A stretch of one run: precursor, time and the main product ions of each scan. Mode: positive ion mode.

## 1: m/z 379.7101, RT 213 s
mz,intensity
70.0717,506
72.0863,376
118.0913,189
120.0850,296
141.1080,222
143.1219,255
169.1014,204
171.1164,283
199.1105,299
217.1369,999
227.1051,325
229.1198,166
245.1311,389
268.1682,214

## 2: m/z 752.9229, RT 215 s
mz,intensity
215.1423,999
216.1459,128
226.1222,229
229.1568,144
316.1889,131
340.1629,433
344.1830,251
425.2538,110
453.2471,320
635.3501,100
636.3382,97
638.3511,247
653.3611,279
654.3624,125

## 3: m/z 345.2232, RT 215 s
mz,intensity
70.0714,207
86.1025,86
110.0764,999
116.0746,118
138.0706,80
166.0652,129
178.1380,363
183.1521,62
223.1583,726
224.1615,84
229.1578,188
234.1270,97
251.1528,620
252.1578,125

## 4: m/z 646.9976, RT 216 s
mz,intensity
70.0705,242
120.0841,383
195.1166,248
226.1207,305
229.1581,421
266.1272,247
323.1748,216
331.1629,533
363.1779,221
419.7240,234
428.2166,999
558.2906,217
616.8275,253
628.2962,219

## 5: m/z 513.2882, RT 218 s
mz,intensity
70.0716,189
120.0852,255
171.1530,330
195.1163,139
217.1370,256
245.1179,999
246.1218,137
342.1832,404
343.1862,97
358.2141,131
427.2718,172
455.2668,354
456.2687,107
472.2933,156

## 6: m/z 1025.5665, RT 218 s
mz,intensity
245.1168,55
342.1831,73
373.1736,56
455.2666,99
583.3245,301
584.3265,100
653.4042,81
781.4613,422
782.4643,194
783.4663,46
827.4302,999
828.4332,466
829.4365,115
1025.5671,764

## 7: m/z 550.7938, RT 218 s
mz,intensity
70.0713,175
136.0799,298
155.0851,273
183.1528,210
213.0901,153
217.1362,205
230.1168,999
231.1195,126
235.1462,195
245.1311,130
252.1364,141
337.2253,361
338.2276,111
365.2204,221

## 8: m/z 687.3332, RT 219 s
mz,intensity
70.0719,103
167.0856,78
189.0906,72
212.1062,198
217.0854,236
229.1577,999
230.1597,149
288.1219,97
309.1481,90
343.1982,50
440.2512,142
534.2209,182
535.2213,65
647.3025,79

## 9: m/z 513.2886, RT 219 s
mz,intensity
70.0713,210
72.0868,109
120.0851,290
126.0594,113
171.1531,338
195.1161,149
217.1366,264
245.1183,999
246.1215,125
342.1835,430
358.2150,141
427.2716,190
455.2669,353
472.2930,158

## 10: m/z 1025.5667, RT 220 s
mz,intensity
245.1179,58
342.1830,77
373.1735,57
455.2675,110
583.3248,329
584.3271,115
653.4040,86
781.4617,404
782.4644,183
783.4665,53
827.4302,999
828.4330,470
829.4363,122
1025.5665,675

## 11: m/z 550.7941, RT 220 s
mz,intensity
70.0713,174
136.0798,379
155.0860,277
183.1525,261
213.0905,186
217.1372,240
230.1169,999
231.1183,140
235.1472,208
245.1308,163
252.1374,150
263.1413,121
337.2251,440
365.2223,230

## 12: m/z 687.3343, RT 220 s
mz,intensity
70.0709,106
167.0842,72
183.1539,84
185.0953,67
212.1057,164
217.0847,241
229.1576,999
230.1609,137
288.1213,107
309.1480,75
332.1631,71
428.2140,64
440.2537,156
534.2197,216

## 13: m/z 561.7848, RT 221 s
mz,intensity
72.0869,89
120.0869,138
136.0799,999
217.1365,280
226.1194,91
230.1160,212
235.1458,310
245.1243,114
263.1425,390
337.2268,93
360.1904,237
361.1944,143
430.7224,107
461.2346,95

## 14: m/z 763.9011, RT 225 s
mz,intensity
70.0716,73
86.1028,103
136.0782,92
147.0798,187
226.1189,74
227.1067,97
229.1596,104
230.1153,127
244.1326,999
245.1318,199
337.2272,129
413.2135,83
609.3360,102
656.3275,175

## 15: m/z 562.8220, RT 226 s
mz,intensity
70.0716,287
120.0855,324
171.1527,999
199.1112,622
199.1476,363
217.1362,356
227.1060,725
229.1219,250
245.1305,549
342.1847,690
344.1845,885
427.2713,330
455.2660,978
472.2911,461

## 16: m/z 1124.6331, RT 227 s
mz,intensity
342.1842,72
344.1839,98
455.2675,106
472.2411,108
583.3242,391
584.3275,131
653.4033,92
781.4603,538
782.4644,235
783.4657,63
926.4984,996
927.5019,520
928.5045,150
1124.6359,999

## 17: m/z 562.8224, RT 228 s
mz,intensity
70.0714,426
120.0853,446
171.1531,999
199.1112,678
199.1476,359
217.1364,437
227.1058,796
229.1216,334
245.1302,642
342.1830,886
344.1838,850
427.2723,429
455.2675,948
472.2932,544

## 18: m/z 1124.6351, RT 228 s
mz,intensity
342.1832,87
344.1834,102
455.2670,109
472.2405,116
583.3251,381
584.3274,130
653.4025,87
781.4609,517
782.4632,222
783.4673,58
926.4989,999
927.5018,491
928.5048,145
1124.6354,826

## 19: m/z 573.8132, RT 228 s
mz,intensity
70.0715,243
120.0859,145
171.1537,644
187.1088,87
199.1463,164
215.1420,89
217.1368,118
229.1573,78
425.2114,98
426.2203,306
426.7213,214
474.7446,999
475.2477,533
475.7455,76

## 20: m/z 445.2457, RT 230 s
mz,intensity
70.0717,264
120.0852,124
127.0921,120
136.0798,999
137.0834,136
155.0862,330
217.1366,439
229.1574,631
230.1610,95
235.1474,240
245.1301,205
286.1767,214
383.2290,175
399.2069,256

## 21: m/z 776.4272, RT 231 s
mz,intensity
215.1466,99
229.1583,132
230.1136,206
244.1323,105
245.1163,999
296.2003,230
331.1658,126
395.2682,103
583.3289,261
584.3334,97
626.3473,103
707.4120,127
725.4169,183
726.4200,91

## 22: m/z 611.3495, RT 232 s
mz,intensity
70.0721,138
86.1024,96
101.0751,79
169.1380,165
197.1331,340
245.1161,999
246.1193,172
296.1993,371
342.1838,172
355.1633,101
395.2648,115
427.2703,84
455.2689,183
583.3264,190

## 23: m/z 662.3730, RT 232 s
mz,intensity
199.1116,102
217.1302,93
229.1556,82
244.1355,93
245.1170,999
246.1204,153
298.1794,194
342.1807,144
355.1594,89
397.2446,255
398.2503,91
455.2652,164
496.3161,168
583.3223,173

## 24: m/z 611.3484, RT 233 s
mz,intensity
70.0713,112
86.1013,121
101.0764,129
120.0849,143
169.1369,161
197.1330,377
245.1161,999
246.1147,99
296.2010,239
342.1840,152
344.1863,73
395.2632,112
455.2650,149
583.3216,171

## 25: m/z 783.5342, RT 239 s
mz,intensity
185.1313,336
227.1788,237
298.2148,999
299.2185,171
340.2616,151
383.2999,169
397.2809,181
411.2982,880
412.2999,210
510.3641,277
524.3818,446
525.3829,233
623.4508,336
624.4527,156

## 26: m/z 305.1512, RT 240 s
mz,intensity
130.0701,608
132.0483,999
146.0648,122
157.0802,442
158.0645,654
159.0672,96
159.0979,77
173.0746,98
174.0594,208
175.0896,293
186.1286,101
202.0503,110
219.0789,533
243.1506,145

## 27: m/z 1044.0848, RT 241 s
mz,intensity
148.0654,52
245.1161,999
246.1191,133
342.1814,52
373.1729,47
455.2664,97
583.3245,260
584.3276,96
638.3499,46
827.4281,389
828.4330,183
829.4340,55
865.4773,66
1032.6029,60

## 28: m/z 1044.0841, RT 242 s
mz,intensity
245.1157,999
246.1196,132
342.1817,95
356.1489,58
373.1723,52
455.2682,84
472.2877,61
583.3246,329
584.3269,117
827.4335,364
828.4343,139
829.4341,54
865.4788,57
1032.6097,104

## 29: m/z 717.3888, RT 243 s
mz,intensity
70.0710,234
169.1374,437
244.1299,204
245.1154,999
246.1205,176
310.1429,343
342.1854,213
381.2147,269
409.2092,569
455.2690,253
480.2878,187
508.2751,542
583.3248,597
607.3477,195

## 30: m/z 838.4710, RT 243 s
mz,intensity
245.1154,999
296.2003,103
340.1666,108
342.1866,250
427.2720,122
453.2426,124
455.2675,160
472.2932,88
583.3203,357
584.3317,137
635.3491,91
636.3430,104
653.3646,236
827.4310,199

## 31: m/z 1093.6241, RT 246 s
mz,intensity
227.1050,223
229.1214,66
247.1318,68
342.1821,85
344.1837,999
345.1862,216
455.2668,82
472.2440,78
583.3245,339
584.3263,69
638.3538,76
926.4988,377
927.5043,224
1032.6201,73

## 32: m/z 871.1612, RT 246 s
mz,intensity
199.1084,133
226.1208,130
227.1031,351
340.1612,138
342.1816,124
344.1830,999
345.1886,213
453.2438,160
455.2679,194
472.2948,135
583.3255,450
584.3253,170
653.3608,351
654.3646,150

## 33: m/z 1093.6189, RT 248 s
mz,intensity
227.1036,203
229.1227,59
326.1761,56
344.1328,68
344.1830,999
345.1868,208
455.2622,108
472.2402,87
583.3273,268
584.3304,81
926.4968,393
927.4996,239
928.5047,70
1032.6238,86

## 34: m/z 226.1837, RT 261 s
mz,intensity
130.0686,47
131.0774,49
132.0868,79
136.0684,93
137.0762,65
159.0950,264
171.0950,45
185.1109,121
213.1065,273
214.1136,999

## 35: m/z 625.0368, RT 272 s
mz,intensity
477.9901,43
540.0057,109
622.0292,999
623.0325,185

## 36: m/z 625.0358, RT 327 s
mz,intensity
540.0067,105
622.0297,999
623.0328,179

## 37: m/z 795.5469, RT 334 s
mz,intensity
795.5457,999

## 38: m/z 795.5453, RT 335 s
mz,intensity
795.5459,999

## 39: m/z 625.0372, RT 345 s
mz,intensity
477.9901,44
540.0063,103
622.0295,999
623.0323,185

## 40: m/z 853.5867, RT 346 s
mz,intensity
853.4207,32
853.5856,999

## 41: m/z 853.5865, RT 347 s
mz,intensity
853.4914,50
853.5858,999

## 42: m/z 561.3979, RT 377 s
mz,intensity
559.5222,90
561.3989,999

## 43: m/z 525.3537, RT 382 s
mz,intensity
117.0953,42
522.6005,43
525.3527,999

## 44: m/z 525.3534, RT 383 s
mz,intensity
133.0927,84
327.2079,43
525.3527,999

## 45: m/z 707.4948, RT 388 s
mz,intensity
707.3926,41
707.4913,999

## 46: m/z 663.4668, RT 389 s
mz,intensity
663.3136,17
663.4667,999

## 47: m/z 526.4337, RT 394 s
mz,intensity
87.0498,62
89.0649,469
133.0896,999
134.0946,143
177.1160,273
239.1505,72
283.1763,105
327.2018,528
328.2121,122

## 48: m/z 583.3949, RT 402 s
mz,intensity
117.0966,30
311.2963,35
368.3521,87
369.3531,35
558.0208,20
583.3942,999

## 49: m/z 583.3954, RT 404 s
mz,intensity
311.2956,19
368.3542,75
369.3607,22
558.0200,71
583.3952,999

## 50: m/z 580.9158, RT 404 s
mz,intensity
311.2942,202
368.3552,999
369.3558,309

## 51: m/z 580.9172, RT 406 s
mz,intensity
233.1793,444
311.2980,299
368.3553,999
369.3580,296

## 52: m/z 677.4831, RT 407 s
mz,intensity
677.4169,88
677.4838,999

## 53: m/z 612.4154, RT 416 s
mz,intensity
117.0975,46
175.1381,21
299.0618,19
447.2925,25
609.3375,28
612.4155,999

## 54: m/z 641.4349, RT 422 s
mz,intensity
641.4365,999

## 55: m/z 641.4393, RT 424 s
mz,intensity
117.0954,36
175.1361,27
389.2533,10
641.4370,999

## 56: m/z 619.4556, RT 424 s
mz,intensity
289.9475,49
331.9566,86
351.9618,65
393.9730,186
413.9786,105
415.9730,127
455.9889,183
457.9838,57
475.9944,215
477.9913,338
540.0078,999
541.0087,80
558.0187,336

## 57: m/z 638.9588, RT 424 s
mz,intensity
117.0958,999
175.1386,489
186.1278,225
233.1797,274
313.1991,321
505.3281,268

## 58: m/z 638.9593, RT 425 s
mz,intensity
117.0970,999
175.1378,926
233.1749,460
283.2614,301
291.2238,259
389.2532,295

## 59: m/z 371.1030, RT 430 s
mz,intensity
73.0527,287
91.0626,154
149.0488,116
167.0587,136
267.0030,279
268.9831,235
281.0529,108
283.0336,116
285.0130,999
286.0146,273
287.0092,219
299.0642,529
300.0656,145
303.0220,123

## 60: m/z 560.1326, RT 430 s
mz,intensity
223.0658,79
224.0685,115
225.0630,167
226.0627,99
227.0510,58
287.0104,63
288.0035,75
300.0667,77
301.0606,89
356.0703,64
357.0692,134
358.0706,157
359.0657,105
560.1317,999

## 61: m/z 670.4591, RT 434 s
mz,intensity
117.0958,28
157.1071,10
175.1352,17
221.1775,9
233.1819,10
313.1980,11
371.2404,8
505.3344,7
667.4592,10
668.1276,8
670.4598,999

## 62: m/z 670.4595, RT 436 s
mz,intensity
117.0950,57
157.1305,9
175.1363,33
176.1400,14
186.1272,14
233.1777,25
291.2216,9
313.2013,9
355.0804,11
429.2841,10
447.2927,11
667.4601,11
667.7901,16
670.4583,999

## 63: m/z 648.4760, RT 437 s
mz,intensity
87.0481,247
99.0848,166
108.0911,136
115.0806,194
117.0953,999
147.1219,333
175.1366,520
189.1665,142
233.1793,260
291.1210,303
347.1798,435
403.2390,177
441.2966,700
442.2959,197

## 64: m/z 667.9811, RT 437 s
mz,intensity
87.0494,276
117.0958,999
157.1093,379
175.1366,954
186.1309,500
215.1473,262
234.1770,310
291.2221,358
447.2883,351
621.4160,279

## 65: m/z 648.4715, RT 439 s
mz,intensity
99.0869,78
117.0949,129
147.1215,136
157.1253,83
175.1385,99
250.1817,50
291.1210,86
347.1802,289
441.2932,328
442.2990,72
591.3947,66
648.4660,999

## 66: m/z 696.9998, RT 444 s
mz,intensity
117.0947,999
175.1376,858
186.1273,625
233.1749,431
291.2176,301
371.2421,252
389.2474,162

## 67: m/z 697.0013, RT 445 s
mz,intensity
117.0958,999
175.1372,422
186.1244,156
233.1761,240
291.2196,157
313.2046,205
331.2148,106
371.2563,127
389.2549,115
425.3180,98
429.2837,103

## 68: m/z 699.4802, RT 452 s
mz,intensity
117.0952,47
699.4810,999

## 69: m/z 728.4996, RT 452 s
mz,intensity
117.0942,52
175.1351,42
186.1263,28
233.1781,41
331.2154,20
685.4355,24
728.5018,999

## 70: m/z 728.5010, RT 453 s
mz,intensity
115.0798,12
117.0951,58
157.1090,14
175.1372,45
186.1290,17
233.1760,41
313.2012,18
331.2042,11
371.2458,11
505.3368,13
685.4342,10
728.4988,999

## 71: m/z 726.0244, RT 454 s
mz,intensity
99.0855,157
115.0797,116
117.0964,999
157.1098,252
175.1377,717
186.1257,363
215.1467,123
233.1781,394
389.2570,108
487.3279,116
505.3332,113
603.4093,137
640.4175,146
685.4429,173

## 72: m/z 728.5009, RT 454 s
mz,intensity
81.0381,6
99.0856,8
117.0952,65
157.1078,9
175.1379,34
186.1288,22
233.1823,23
291.2203,16
313.1993,8
371.2452,7
389.2495,7
447.2962,9
487.3291,16
728.5007,999

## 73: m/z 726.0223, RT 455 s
mz,intensity
117.0956,564
157.1088,93
175.1373,999
186.1276,336
215.1489,180
233.1787,396
291.2190,107
313.2000,111
371.2523,88
389.2579,288
447.2874,135
487.3326,121
686.4425,115

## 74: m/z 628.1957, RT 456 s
mz,intensity
223.0666,593
224.0681,107
225.0468,225
281.0537,119
285.0127,328
299.0651,518
300.0641,127
301.0610,94
355.0725,999
356.0725,353
357.0689,225
359.0319,230
371.1038,248
372.1043,97

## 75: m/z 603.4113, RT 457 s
mz,intensity
157.1251,37
582.3781,18
603.4122,999

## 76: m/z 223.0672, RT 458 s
mz,intensity
169.0393,122
191.0044,555
196.9783,138
207.0357,707
209.0172,999
210.0125,217

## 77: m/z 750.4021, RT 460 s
mz,intensity
709.3822,999
710.3853,477
711.3884,426
712.3808,197
713.3813,42

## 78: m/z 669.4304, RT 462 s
mz,intensity
87.0500,99
88.0537,32
117.0960,42
125.1007,34
175.1375,40
227.1310,40
397.2209,33
415.2388,29
646.4261,43
646.9316,34
667.4544,31
669.4322,999

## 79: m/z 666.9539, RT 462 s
mz,intensity
87.0497,999
117.0964,328
175.1393,177
203.1316,284
475.2988,186
646.4323,168
665.4191,186

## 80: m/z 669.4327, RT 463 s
mz,intensity
87.0492,77
117.0956,31
175.1380,58
646.4376,35
669.4302,999

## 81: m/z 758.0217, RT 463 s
mz,intensity
117.0955,60
175.1375,43
186.1277,52
233.1761,46
291.2169,24
756.5012,22
758.0229,999

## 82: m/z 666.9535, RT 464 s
mz,intensity
87.0501,999
117.0909,390
311.2989,322
497.2840,343
551.3260,372
622.0297,483
646.4413,550
646.9365,356
663.4027,322
664.4287,567

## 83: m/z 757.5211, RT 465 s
mz,intensity
115.0772,8
117.0952,62
157.1095,13
175.1361,57
176.1405,11
186.1263,20
215.1484,8
233.1797,33
244.1676,10
273.1839,8
291.2179,16
371.2420,12
545.3705,7
757.5215,999

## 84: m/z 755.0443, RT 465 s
mz,intensity
117.0954,999
157.1262,152
175.1374,724
186.1265,444
215.1486,251
233.1785,433
291.2199,232
331.2113,104
710.3876,216
711.3825,774
712.3819,241
713.3730,99
737.5010,98
751.4996,126

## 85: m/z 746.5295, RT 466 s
mz,intensity
99.0852,127
115.0794,168
117.0955,999
119.0908,147
175.1361,954
186.1278,197
233.1776,422
291.2151,145
313.2022,195
389.2512,142
429.2769,148
487.3216,125
709.3821,546
710.3843,139

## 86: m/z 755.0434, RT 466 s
mz,intensity
81.0350,128
99.0852,187
117.0965,999
157.1070,166
175.1371,867
186.1268,281
233.1777,428
291.2189,161
331.2137,145
389.2550,130
429.2875,129
710.3900,357
711.3821,711
712.3873,309

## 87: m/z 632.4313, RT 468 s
mz,intensity
223.0674,75
224.0690,34
225.0593,81
285.0108,46
287.0074,35
299.0603,66
300.0631,59
301.0625,40
355.0699,89
356.0743,126
357.0688,153
359.0353,40
371.1047,35
632.4307,999

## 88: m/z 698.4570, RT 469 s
mz,intensity
87.0501,181
203.1330,36
675.4489,81
675.9573,37
676.4551,25
695.4502,27
698.4540,999

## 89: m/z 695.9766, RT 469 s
mz,intensity
87.0505,999
203.1308,464
359.2088,245
413.2669,225
693.4730,383

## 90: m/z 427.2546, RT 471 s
mz,intensity
179.0034,381
180.9840,303
194.9992,438
196.9789,218
197.0160,849
198.9957,453
213.0090,999
214.9893,509
229.0042,733
232.9984,190
247.0133,246
265.0756,501
281.0735,329
427.2552,789

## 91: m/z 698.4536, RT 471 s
mz,intensity
87.0502,73
355.0698,36
675.4518,52
698.4554,999

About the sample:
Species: Staphylococcus aureus
Mass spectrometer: maXis
Preparation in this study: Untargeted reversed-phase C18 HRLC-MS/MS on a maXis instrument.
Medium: CA-MHB
Method: RP-C18 untargeted HRLC-MS/MS, maXis
Study: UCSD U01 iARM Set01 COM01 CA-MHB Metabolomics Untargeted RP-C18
